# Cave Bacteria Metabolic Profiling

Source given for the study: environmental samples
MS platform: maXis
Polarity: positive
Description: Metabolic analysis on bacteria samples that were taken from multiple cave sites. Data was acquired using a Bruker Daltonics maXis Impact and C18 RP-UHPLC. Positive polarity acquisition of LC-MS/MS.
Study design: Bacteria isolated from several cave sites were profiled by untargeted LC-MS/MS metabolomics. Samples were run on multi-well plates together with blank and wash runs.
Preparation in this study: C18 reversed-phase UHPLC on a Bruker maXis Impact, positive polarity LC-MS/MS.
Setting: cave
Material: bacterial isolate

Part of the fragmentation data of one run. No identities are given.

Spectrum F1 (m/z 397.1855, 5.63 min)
280.145	999
281.148	376
185.069	311
115.959	253
219.175	247
267.123	235
282.144	220
164.119	217
167.058	198
213.066	178

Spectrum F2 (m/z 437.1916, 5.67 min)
437.193	999
129.102	191
162.058	138
226.099	121
139.997	119
152.148	119
120.078	117
109.102	116
274.827	116
147.110	114

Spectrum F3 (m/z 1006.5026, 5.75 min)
204.086	999
366.138	647
186.075	276
138.055	205
126.054	177
168.065	173
205.090	122
367.140	78
144.066	34
84.045	30

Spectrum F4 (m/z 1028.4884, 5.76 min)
1028.489	999
409.174	111
204.086	110
550.169	91
870.273	68
410.166	67
432.879	67
734.393	65
848.416	64
373.228	62

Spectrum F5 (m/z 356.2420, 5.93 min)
310.096	999
282.101	359
311.099	310
328.106	112
324.216	91
183.055	82
283.104	78
211.051	64
338.094	62
255.093	54

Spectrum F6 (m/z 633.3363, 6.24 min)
280.144	999
308.138	769
281.147	334
309.140	188
183.149	141
229.155	125
326.203	101
224.081	95
167.060	94
211.143	72

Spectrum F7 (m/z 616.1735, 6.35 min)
616.173	999
557.155	322
558.168	178
498.133	160
614.187	132
347.189	122
188.034	113
353.183	108
464.834	107
528.727	107

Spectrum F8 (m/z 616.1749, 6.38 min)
616.173	999
557.163	248
614.179	202
558.178	178
540.008	109
121.087	106
555.195	104
282.044	103
291.934	101
239.193	100

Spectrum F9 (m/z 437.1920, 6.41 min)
437.193	999
156.079	224
394.158	188
112.089	176
110.067	154
185.075	137
89.045	129
332.124	122
324.205	120
391.094	117

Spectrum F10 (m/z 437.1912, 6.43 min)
437.191	999
303.118	110
135.082	107
244.162	97
252.137	97
402.217	97
105.074	93
178.063	92
193.075	92
290.123	91

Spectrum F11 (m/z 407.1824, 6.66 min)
407.181	999
111.085	139
84.956	138
283.137	132
156.078	129
132.076	118
324.177	116
122.082	114
304.139	114
202.090	110

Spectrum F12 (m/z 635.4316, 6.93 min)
635.432	999
357.189	34
419.176	30
277.085	26
170.101	26
95.087	25
415.121	25
177.136	24
388.261	24
505.321	23

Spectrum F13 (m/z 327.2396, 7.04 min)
325.209	999
149.023	757
135.083	645
109.109	588
148.014	588
140.899	564
147.115	564
124.084	548
183.136	548
195.141	540

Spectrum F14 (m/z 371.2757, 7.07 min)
371.276	999
328.230	209
81.086	102
133.104	91
131.985	90
181.167	89
91.052	88
329.239	86
355.207	86
162.907	82

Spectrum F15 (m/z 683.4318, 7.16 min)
683.431	999
385.179	109
86.095	98
257.123	88
317.204	83
247.118	82
325.223	82
466.137	81
261.106	78
219.074	73

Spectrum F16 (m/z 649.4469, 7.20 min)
649.448	999
301.141	57
89.063	57
301.173	50
178.107	47
242.992	47
197.134	46
337.197	45
375.249	45
121.102	44

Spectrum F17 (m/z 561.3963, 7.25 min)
561.397	999
360.184	50
263.146	44
291.018	44
323.253	39
334.843	38
247.203	38
517.272	36
230.116	36
129.103	35

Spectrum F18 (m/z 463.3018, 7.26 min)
463.300	999
345.228	158
378.199	136
154.885	133
238.981	116
241.124	98
198.902	96
181.135	95
249.141	95
303.173	95

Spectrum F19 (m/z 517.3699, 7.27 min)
517.367	999
129.100	47
323.247	34
233.126	33
149.099	32
329.116	31
353.198	30
501.998	30
144.072	29
173.083	29

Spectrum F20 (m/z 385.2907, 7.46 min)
385.289	999
327.226	403
328.231	191
320.049	107
343.233	102
79.065	95
172.999	94
196.100	94
296.862	89
341.073	87

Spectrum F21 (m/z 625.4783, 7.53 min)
622.027	999
623.031	610
540.005	172
327.229	105
477.989	74
558.015	73
541.011	67
393.969	63
475.994	46
559.019	41

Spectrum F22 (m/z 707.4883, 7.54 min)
707.491	999
283.257	56
134.089	44
543.260	44
563.794	43
343.215	42
95.089	41
322.344	40
327.232	40
337.123	39

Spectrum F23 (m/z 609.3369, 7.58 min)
609.338	999
327.229	148
328.235	97
291.230	45
109.100	37
468.366	35
321.235	29
296.095	28
327.271	28
102.070	27

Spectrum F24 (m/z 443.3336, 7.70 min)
443.334	999
261.134	24
284.081	19
110.101	18
118.089	17
212.096	17
253.097	16
156.074	15
244.078	15
360.101	15

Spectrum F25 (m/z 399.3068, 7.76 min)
399.307	999
126.970	81
207.077	73
115.982	65
135.116	65
245.234	64
95.089	62
155.975	61
282.151	59
254.931	58

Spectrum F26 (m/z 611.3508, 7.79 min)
261.128	999
513.369	477
183.041	282
327.227	274
244.125	236
514.369	233
142.083	231
159.060	179
312.256	170
184.100	165

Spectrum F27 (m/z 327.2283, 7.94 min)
327.229	999
325.215	150
91.052	118
123.120	114
97.104	111
189.096	100
165.122	96
283.100	96
135.121	95
126.098	93

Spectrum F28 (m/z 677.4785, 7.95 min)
677.476	999
351.248	88
305.257	49
244.127	45
375.298	40
352.245	39
177.054	39
675.119	39
178.113	38
197.125	38

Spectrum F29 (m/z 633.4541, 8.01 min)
633.452	999
351.251	137
302.143	76
352.242	76
327.230	73
495.433	72
495.460	71
301.140	69
305.249	69
329.239	55

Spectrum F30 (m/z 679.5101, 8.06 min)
351.249	999
352.254	258
305.243	141
349.271	92
353.261	92
349.231	74
677.474	67
350.267	50
306.243	30
327.222	25
